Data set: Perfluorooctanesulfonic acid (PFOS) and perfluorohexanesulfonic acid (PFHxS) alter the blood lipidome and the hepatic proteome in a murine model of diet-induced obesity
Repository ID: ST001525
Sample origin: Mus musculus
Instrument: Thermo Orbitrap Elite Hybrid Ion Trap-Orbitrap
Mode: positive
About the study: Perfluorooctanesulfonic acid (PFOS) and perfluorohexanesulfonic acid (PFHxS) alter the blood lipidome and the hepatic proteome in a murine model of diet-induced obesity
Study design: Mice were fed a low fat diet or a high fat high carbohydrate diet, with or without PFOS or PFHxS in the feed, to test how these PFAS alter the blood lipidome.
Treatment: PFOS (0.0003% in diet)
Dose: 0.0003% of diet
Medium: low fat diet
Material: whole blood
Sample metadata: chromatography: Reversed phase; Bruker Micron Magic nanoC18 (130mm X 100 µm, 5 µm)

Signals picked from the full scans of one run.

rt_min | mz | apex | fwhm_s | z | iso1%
21.76 | 450.873 | 1.7e3 | 25 | - | -
21.76 | 421.329 | 1.3e3 | 44 | - | -
21.76 | 543.811 | 1.1e3 | 16 | - | -
21.83 | 393.297 | 3.1e4 | 40 | 1 | 18
21.83 | 414.269 | 1.1e4 | 45 | 1 | 10
21.83 | 425.287 | 5.5e3 | 263 | 1 | 29
21.83 | 798.468 | 4.6e3 | 29 | 1 | 35
21.83 | 485.043 | 1.9e3 | 19 | - | -
21.83 | 410.729 | 1.6e3 | 40 | - | -
21.83 | 350.987 | 1.4e3 | 69 | - | -
21.83 | 782.446 | 1.2e3 | 28 | - | -
21.83 | 464.176 | 1.0e3 | 27 | - | -
21.91 | 413.207 | 6.5e3 | 29 | 2 | 44
21.91 | 391.225 | 5.3e3 | 28 | 2 | 46
21.91 | 402.216 | 4.6e3 | 29 | 2 | 43
21.91 | 688.341 | 3.3e3 | 20 | - | -
21.91 | 369.134 | 3.0e3 | 15 | - | -
21.91 | 399.738 | 2.3e3 | 28 | - | -
21.91 | 410.198 | 1.7e3 | 28 | - | -
21.91 | 693.296 | 1.5e3 | 24 | - | -
21.91 | 359.240 | 1.5e3 | 57 | - | -
21.95 | 578.338 | 9.1e3 | 20 | 1 | 31
21.95 | 668.406 | 8.7e3 | 15 | 1 | 31
21.95 | 583.293 | 7.8e3 | 20 | 1 | 31
21.95 | 673.361 | 4.2e3 | 15 | - | -
21.95 | 561.312 | 3.8e3 | 24 | - | -
22.01 | 455.249 | 3.1e4 | 15 | 1 | 18
22.01 | 588.331 | 3.1e4 | 20 | 1 | 16
22.01 | 669.309 | 1.7e4 | 15 | 1 | 32
22.01 | 433.204 | 1.4e4 | 15 | - | -
22.01 | 411.223 | 7.9e3 | 15 | - | -
22.01 | 789.309 | 6.6e3 | 20 | - | -
22.01 | 403.141 | 4.2e3 | 11 | - | -
22.01 | 375.199 | 4.1e3 | 25 | - | -
22.01 | 472.275 | 2.5e3 | 24 | - | -
22.01 | 389.178 | 2.0e3 | 20 | - | -
22.01 | 415.194 | 1.8e3 | 45 | - | -
22.01 | 625.284 | 1.5e3 | 15 | - | -
22.01 | 351.178 | 1.1e3 | 95 | - | -
22.09 | 606.360 | 6.1e3 | 15 | - | -
22.09 | 517.305 | 1.3e3 | 20 | - | -
22.16 | 629.315 | 5.5e3 | 14 | - | -
22.24 | 677.397 | 2.7e3 | 45 | - | -
22.24 | 381.022 | 2.1e3 | 17 | - | -
22.24 | 697.440 | 2.1e3 | 42 | - | -
22.24 | 667.314 | 1.8e3 | 26 | - | -
22.24 | 486.189 | 1.8e3 | 62 | - | -
22.24 | 662.359 | 1.7e3 | 26 | - | -
22.31 | 424.229 | 1.3e4 | 26 | 2 | 46
22.31 | 842.495 | 7.2e3 | 22 | 1 | 36
22.31 | 847.450 | 6.5e3 | 26 | - | -
22.38 | 411.145 | 1.6e4 | 22 | 2 | 32
22.38 | 413.238 | 1.5e4 | 26 | 2 | 39
22.38 | 421.752 | 7.3e3 | 26 | 2 | 41
22.38 | 432.742 | 5.9e3 | 26 | 2 | 37
22.38 | 799.300 | 4.6e3 | 26 | - | -
22.38 | 772.363 | 4.0e3 | 22 | - | -
22.38 | 432.212 | 3.6e3 | 26 | - | -
22.38 | 408.136 | 3.5e3 | 31 | - | -
22.38 | 794.344 | 3.5e3 | 22 | - | -
22.38 | 430.265 | 3.2e3 | 26 | - | -
22.45 | 435.220 | 2.6e4 | 35 | 2 | 32
22.45 | 712.432 | 8.3e3 | 17 | - | -
22.53 | 357.167 | 3.5e4 | 18 | - | -
22.53 | 477.231 | 3.1e4 | 22 | 1 | 20
22.53 | 455.249 | 2.1e4 | 18 | 1 | 19
22.53 | 355.220 | 1.9e4 | 18 | 2 | 32
22.53 | 560.328 | 1.7e4 | 22 | 1 | 24
22.53 | 391.194 | 1.4e4 | 18 | 1 | 17
22.53 | 622.364 | 1.4e4 | 18 | 1 | 33
22.53 | 713.335 | 1.0e4 | 18 | - | -
22.53 | 627.319 | 8.9e3 | 22 | - | -
22.53 | 516.302 | 7.6e3 | 22 | - | -
22.53 | 350.187 | 6.2e3 | 18 | - | -
22.53 | 605.338 | 6.0e3 | 18 | - | -
22.53 | 472.275 | 2.3e3 | 36 | - | -
22.53 | 509.257 | 1.5e3 | 18 | - | -
22.60 | 649.384 | 3.6e4 | 18 | 1 | 18
22.67 | 525.288 | 3.4e4 | 18 | 1 | 22
22.67 | 569.314 | 1.9e4 | 18 | - | -
22.67 | 503.306 | 1.6e4 | 18 | - | -
22.67 | 459.280 | 1.4e4 | 18 | - | -
22.67 | 415.254 | 6.5e3 | 31 | - | -
22.67 | 482.265 | 4.9e3 | 27 | - | -
22.75 | 457.233 | 4.4e4 | 23 | 2 | 37
22.75 | 446.242 | 3.6e4 | 23 | 2 | 42
22.75 | 443.765 | 3.1e4 | 23 | 2 | 38
22.75 | 454.756 | 2.0e4 | 23 | 2 | 40
22.75 | 452.278 | 1.2e4 | 23 | 2 | 37
22.75 | 454.225 | 8.9e3 | 23 | 2 | 37
22.75 | 886.521 | 8.7e3 | 23 | 1 | 42
22.75 | 891.476 | 6.5e3 | 27 | 1 | 42
22.75 | 759.397 | 5.3e3 | 95 | - | -
22.75 | 870.498 | 2.7e3 | 31 | - | -
22.75 | 551.304 | 2.4e3 | 27 | - | -
22.75 | 575.392 | 2.1e3 | 18 | - | -
22.82 | 508.202 | 2.3e3 | 80 | - | -
22.90 | 433.158 | 2.0e4 | 27 | 2 | 34
22.90 | 430.149 | 4.2e3 | 27 | - | -
22.97 | 430.888 | 8.1e3 | 27 | - | -
